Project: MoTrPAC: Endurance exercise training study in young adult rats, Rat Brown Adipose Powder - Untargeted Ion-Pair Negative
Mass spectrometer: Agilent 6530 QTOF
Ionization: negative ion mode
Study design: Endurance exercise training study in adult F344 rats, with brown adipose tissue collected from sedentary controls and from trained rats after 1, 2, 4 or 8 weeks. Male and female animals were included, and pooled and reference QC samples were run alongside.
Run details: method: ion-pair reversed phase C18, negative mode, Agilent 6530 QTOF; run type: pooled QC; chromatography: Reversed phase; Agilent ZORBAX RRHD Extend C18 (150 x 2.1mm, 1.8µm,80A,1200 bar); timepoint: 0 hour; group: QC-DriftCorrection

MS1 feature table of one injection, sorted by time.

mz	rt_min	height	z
698.984	10.65	2.8e3	-
786.930	10.65	2.5e3	-
1084.977	10.65	2.4e3	-
616.976	10.65	2.2e3	-
793.101	10.68	9.6e3	1
878.078	10.68	4.3e3	1
1193.136	10.68	2.6e3	1
963.055	10.68	2.4e3	-
832.099	10.70	3.1e3	-
495.102	10.73	9.2e3	2
828.114	10.73	3.8e3	-
593.021	10.73	3.6e3	-
1061.062	10.75	3.1e3	1
904.105	10.75	2.6e3	1
882.117	10.75	2.3e3	1
976.086	10.76	6.5e3	1
1035.173	10.76	4.8e3	1
885.091	10.76	3.5e3	1
621.037	10.78	7.0e3	1
782.135	10.81	7.0e3	1
638.031	10.81	6.1e3	1
418.114	10.81	3.0e3	1
146.966	10.83	9.0e3	-
417.119	10.85	2.8e3	-
480.115	10.85	2.6e3	-
634.930	10.86	4.5e3	1
755.075	10.86	3.7e3	-
719.908	10.86	3.3e3	1
776.110	10.88	3.5e3	1
851.043	10.88	2.9e3	-
624.905	10.89	4.6e3	-
1100.910	10.89	2.8e3	1
628.913	10.91	4.0e3	1
1094.894	10.91	3.6e3	1
625.941	10.93	2.9e3	-
1072.913	10.94	8.6e3	1
623.924	10.94	2.7e3	-
1068.904	10.96	9.1e3	1
561.908	10.96	6.2e3	1
521.007	10.96	5.0e3	-
1042.950	10.96	3.8e3	1
1028.002	10.96	3.2e3	-
789.451	10.96	2.7e3	-
524.963	10.96	2.7e3	-
989.958	10.96	2.5e3	1
1035.467	10.96	2.4e3	-
1023.978	10.96	2.4e3	-
885.111	10.98	3.9e3	1
771.948	10.98	3.5e3	1
1159.042	10.98	2.8e3	1
528.973	10.99	8.7e3	1
1063.902	10.99	3.1e3	-
835.040	11.01	4.1e3	1
549.952	11.01	4.0e3	1
618.923	11.01	3.3e3	1
576.910	11.01	2.6e3	-
1045.957	11.01	2.5e3	-
1090.885	11.01	2.3e3	-
532.443	11.01	2.1e3	2
590.929	11.04	9.0e3	1
1087.877	11.04	8.0e3	1
739.203	11.04	4.0e3	1
1109.859	11.04	3.1e3	1
1078.929	11.06	9.0e3	1
462.192	11.08	4.5e3	1
643.879	11.08	4.5e3	-
1100.911	11.08	3.6e3	1
1122.894	11.08	2.7e3	1
728.856	11.08	2.1e3	-
634.930	11.09	6.3e3	1
697.926	11.09	3.2e3	-
824.179	11.09	2.3e3	1
719.907	11.13	5.6e3	-
804.886	11.13	3.6e3	1
889.862	11.14	3.4e3	1
974.840	11.14	2.2e3	-
611.145	11.14	2.1e3	-
749.926	11.16	6.4e3	1
749.248	11.18	2.3e3	-
187.007	11.19	6.5e3	-
161.914	11.19	5.3e3	-
459.194	11.19	3.1e3	-
125.984	11.19	2.9e3	-
379.297	11.19	2.1e3	-
194.989	11.21	6.3e3	-
100.934	11.21	5.7e3	-
395.149	11.21	4.6e3	1
130.993	11.21	3.7e3	-
401.899	11.21	2.5e3	-
800.145	11.23	8.8e3	1
792.176	11.23	3.2e3	-
571.853	11.23	2.9e3	-
241.011	11.23	2.9e3	-
822.128	11.23	2.6e3	-
826.786	11.23	2.1e3	-
951.134	11.24	5.5e3	1
945.133	11.24	3.4e3	1
1042.222	11.24	3.3e3	1
486.876	11.24	2.5e3	-
1146.070	11.26	7.4e3	1
115.921	11.26	6.6e3	-
63.993	11.26	5.1e3	-
116.928	11.26	3.6e3	-
112.986	11.26	2.2e3	-
226.995	11.28	3.5e3	-
126.989	11.28	3.1e3	-
561.541	11.29	4.7e3	2
62.988	11.29	2.8e3	-
1093.660	11.31	8.4e3	1
1159.102	11.31	6.7e3	1
1072.680	11.31	6.0e3	-
546.075	11.31	5.8e3	1
1097.632	11.31	5.7e3	2
1104.149	11.31	3.5e3	2
1108.623	11.31	3.3e3	2
1131.103	11.31	3.2e3	1
207.011	11.33	2.3e3	-
1014.150	11.34	5.7e3	1
1036.131	11.34	2.1e3	-
940.620	11.36	5.7e3	2
951.609	11.36	2.6e3	2
784.145	11.36	2.2e3	1
1171.641	11.38	7.7e3	2
382.548	11.38	4.4e3	2
867.044	11.38	2.9e3	1
999.121	11.38	2.2e3	1
852.139	11.39	7.8e3	1
1182.631	11.39	6.2e3	2
999.316	11.39	5.3e3	1
1193.622	11.39	3.9e3	2
889.026	11.39	3.1e3	1
799.080	11.39	2.5e3	2
886.060	11.41	3.1e3	1
908.043	11.41	2.5e3	1
399.321	11.43	6.3e3	1
981.020	11.43	5.2e3	1
1064.998	11.44	5.9e3	1
402.295	11.44	5.3e3	1
339.300	11.44	4.0e3	1
1149.974	11.44	3.3e3	1
719.907	11.46	2.5e3	-
866.122	11.48	3.9e3	1
549.168	11.48	2.7e3	1
415.210	11.48	2.5e3	-
937.058	11.49	7.7e3	1
1022.035	11.49	4.7e3	1
1107.012	11.49	3.9e3	1
852.090	11.51	7.5e3	1
915.076	11.51	7.0e3	1
432.182	11.51	2.7e3	-
1191.990	11.51	2.7e3	1
1055.347	11.53	2.7e3	1
366.266	11.54	9.5e3	1
369.240	11.56	3.2e3	-
637.288	11.58	2.4e3	-
866.158	11.59	3.9e3	1
1122.187	11.66	8.3e3	1
1144.169	11.66	3.8e3	1
477.184	11.68	6.6e3	1
168.990	11.68	5.8e3	-
357.312	11.68	3.0e3	-
560.591	11.68	2.5e3	-
784.149	11.74	1.1e4	1
474.192	11.76	2.1e3	-
756.183	11.78	4.7e3	-
485.334	11.78	2.9e3	-
725.116	11.83	5.6e3	2
259.002	11.83	2.5e3	-
822.135	11.84	4.0e3	-
180.990	11.91	2.8e3	-
486.876	11.93	7.3e3	-
244.986	11.93	5.5e3	-
571.854	11.94	7.1e3	-
255.233	11.94	2.1e3	-
656.831	11.96	6.0e3	-
996.742	11.96	4.1e3	-
343.260	11.96	4.0e3	1
357.312	11.96	3.7e3	-
401.899	11.98	5.8e3	-
826.786	11.98	5.6e3	-
741.809	11.98	5.5e3	1
911.764	11.98	4.4e3	-
1166.699	11.98	2.9e3	-
1081.719	11.99	3.0e3	-
509.190	11.99	2.3e3	-
276.992	11.99	2.1e3	-
62.986	12.01	2.2e3	-
880.175	12.03	2.4e3	-
141.017	12.04	6.1e3	-
143.992	12.04	2.6e3	-
381.010	12.06	6.3e3	1
463.015	12.06	4.5e3	-
219.978	12.08	1.0e4	-
299.007	12.08	8.0e3	1
383.985	12.08	4.6e3	-
539.000	12.08	2.5e3	-
541.974	12.08	2.2e3	-
222.952	12.09	8.4e3	-
374.993	12.09	5.9e3	-
377.967	12.09	5.0e3	-
301.981	12.09	4.6e3	-
456.998	12.09	3.9e3	-
559.821	12.09	3.8e3	-
644.799	12.09	3.6e3	-
465.988	12.09	3.3e3	1
459.970	12.09	2.7e3	-
386.958	12.09	2.2e3	-
899.730	12.09	2.1e3	-
432.271	12.11	7.2e3	1
310.905	12.11	6.0e3	-
650.815	12.11	4.6e3	-
729.776	12.11	2.9e3	-
808.030	12.11	2.1e3	-
814.752	12.13	2.9e3	-
234.977	12.13	2.4e3	-
474.843	12.13	2.1e3	-
565.838	12.14	5.0e3	-
820.769	12.14	3.9e3	-
644.091	12.14	2.7e3	-
770.200	12.14	2.3e3	-
1069.684	12.14	2.1e3	-
395.883	12.16	6.5e3	-
889.061	12.16	2.7e3	-
984.708	12.16	2.7e3	-
858.132	12.18	4.9e3	1
735.793	12.19	3.9e3	-
480.860	12.21	4.8e3	-
389.242	12.26	4.2e3	1
430.329	12.29	4.8e3	1
427.354	12.29	3.0e3	1
243.900	12.29	2.4e3	-
848.149	12.29	2.1e3	1
990.725	12.31	2.9e3	-
386.230	12.31	2.2e3	-
276.993	12.34	2.1e3	-
210.150	12.36	5.7e3	1
408.056	12.36	3.6e3	-
905.746	12.36	3.0e3	-
343.260	12.36	2.9e3	-
1075.702	12.39	2.4e3	-
563.020	12.43	2.5e3	-
463.025	12.43	2.2e3	-
431.026	12.43	2.1e3	-
850.165	12.46	8.1e3	1
872.146	12.46	2.5e3	-
414.261	12.47	1.0e4	1
1009.103	12.47	2.5e3	-
1179.057	12.47	2.2e3	-
1094.080	12.47	2.1e3	-
924.127	12.49	3.7e3	1
405.229	12.49	2.4e3	-
535.025	12.57	2.3e3	-
627.027	12.57	2.3e3	-
449.020	12.57	2.1e3	-
501.023	12.57	2.1e3	-
531.015	12.59	3.0e3	-
505.027	12.62	2.3e3	-
493.024	12.62	2.2e3	-
597.247	12.64	5.1e3	1
760.480	12.64	3.3e3	1
510.255	12.64	2.9e3	-
597.029	12.64	2.1e3	-
599.261	12.66	4.4e3	1
484.377	12.66	2.7e3	1
481.016	12.66	2.6e3	-
682.224	12.66	2.3e3	-
684.239	12.66	2.3e3	-
454.052	12.67	3.0e3	-
549.015	12.67	2.5e3	-
613.017	12.67	2.4e3	-
591.036	12.71	3.3e3	-
553.031	12.71	2.3e3	-
655.042	12.71	2.1e3	-
603.036	12.72	2.7e3	-
461.020	12.72	2.6e3	-
625.030	12.72	2.2e3	-
533.027	12.74	2.3e3	-
423.015	12.74	2.3e3	-
449.024	12.74	2.2e3	-
443.026	12.74	2.2e3	-
595.026	12.76	3.0e3	-
573.039	12.76	2.6e3	1
387.020	12.79	2.4e3	-
517.018	12.81	2.5e3	-
599.035	12.81	2.3e3	-
527.030	12.82	3.3e3	-
491.024	12.82	2.7e3	-
565.032	12.82	2.7e3	-
451.023	12.82	2.1e3	-
864.180	12.84	7.6e3	1
475.023	12.84	2.5e3	-
383.009	12.84	2.2e3	-
499.015	12.86	3.8e3	-
611.040	12.86	2.8e3	-
886.162	12.86	2.4e3	-
371.011	12.86	2.2e3	-
431.288	12.87	3.2e3	-
467.015	12.87	3.2e3	1
733.050	12.87	2.3e3	-
687.037	12.87	2.3e3	-
425.339	12.87	2.2e3	-
469.025	12.89	4.3e3	1
437.022	12.89	3.5e3	-
509.025	12.89	3.0e3	-
477.025	12.89	3.0e3	-
593.030	12.89	2.9e3	-
491.017	12.89	2.6e3	-
489.022	12.89	2.5e3	-
709.042	12.89	2.4e3	-
475.027	12.89	2.4e3	-
609.035	12.91	4.0e3	-
507.028	12.91	3.5e3	-
400.246	12.91	3.0e3	-
523.028	12.91	2.9e3	-
741.036	12.91	2.3e3	-
701.036	12.91	2.3e3	-
381.011	12.91	2.3e3	-
545.029	12.92	4.0e3	-
513.024	12.92	4.0e3	-
515.026	12.92	3.5e3	-
495.027	12.92	3.3e3	1
539.029	12.92	3.0e3	-
677.040	12.92	3.0e3	-
401.338	12.92	2.6e3	-
449.021	12.92	2.5e3	-
435.013	12.92	2.5e3	-
439.015	12.92	2.5e3	-
683.037	12.92	2.4e3	-
578.040	12.92	2.2e3	-
465.016	12.94	3.4e3	-
421.010	12.94	2.3e3	-
675.036	12.94	2.2e3	-
423.010	12.96	3.2e3	-
479.027	12.96	3.1e3	-
459.018	12.96	2.6e3	-
547.030	12.97	4.2e3	-
431.020	12.97	2.2e3	-
359.000	12.97	2.2e3	-
743.044	12.97	2.1e3	-
535.025	12.99	3.5e3	-
669.039	12.99	2.9e3	-
419.012	12.99	2.1e3	-
558.327	13.01	6.5e3	1
533.033	13.01	4.4e3	-
499.021	13.01	4.2e3	-
428.277	13.01	4.1e3	-
523.023	13.01	3.8e3	-
440.225	13.01	2.8e3	-
555.353	13.01	2.5e3	-
501.028	13.02	4.7e3	1
485.014	13.02	4.0e3	-
555.026	13.02	3.7e3	-
511.026	13.02	3.5e3	-
493.022	13.02	3.3e3	-
463.019	13.02	2.5e3	-
531.023	13.04	4.7e3	-
455.016	13.04	4.0e3	-
571.039	13.04	3.6e3	-
543.030	13.04	3.5e3	-
479.020	13.04	3.4e3	-
567.030	13.04	3.4e3	-
447.016	13.04	2.8e3	-
443.020	13.04	2.4e3	-
391.004	13.04	2.4e3	-
487.021	13.06	6.0e3	1
561.030	13.06	4.7e3	-
563.027	13.06	4.6e3	-
577.032	13.06	4.0e3	-
559.035	13.06	4.0e3	-
591.038	13.06	3.9e3	-
565.030	13.06	3.8e3	-
571.029	13.06	3.4e3	-
685.042	13.06	3.3e3	-
441.008	13.06	3.2e3	-
427.014	13.06	2.4e3	-
753.048	13.06	2.2e3	1
595.029	13.07	4.7e3	-
401.339	13.07	3.6e3	1
705.044	13.07	2.9e3	1
343.260	13.07	2.9e3	-
453.010	13.07	2.8e3	-
395.012	13.07	2.2e3	-
725.039	13.07	2.2e3	-
611.033	13.09	4.9e3	-
421.013	13.09	2.4e3	-
620.030	13.09	2.2e3	-
143.108	13.11	4.8e3	-
481.021	13.11	3.1e3	-
496.274	13.11	3.1e3	-
723.037	13.11	2.7e3	-
451.018	13.11	2.5e3	-
564.031	13.11	2.3e3	-
566.031	13.11	2.1e3	-
385.270	13.12	4.5e3	-
525.028	13.12	3.7e3	-
459.012	13.12	2.7e3	-
713.033	13.12	2.3e3	-
356.998	13.12	2.3e3	-
781.055	13.12	2.2e3	-
251.096	13.14	7.5e3	-
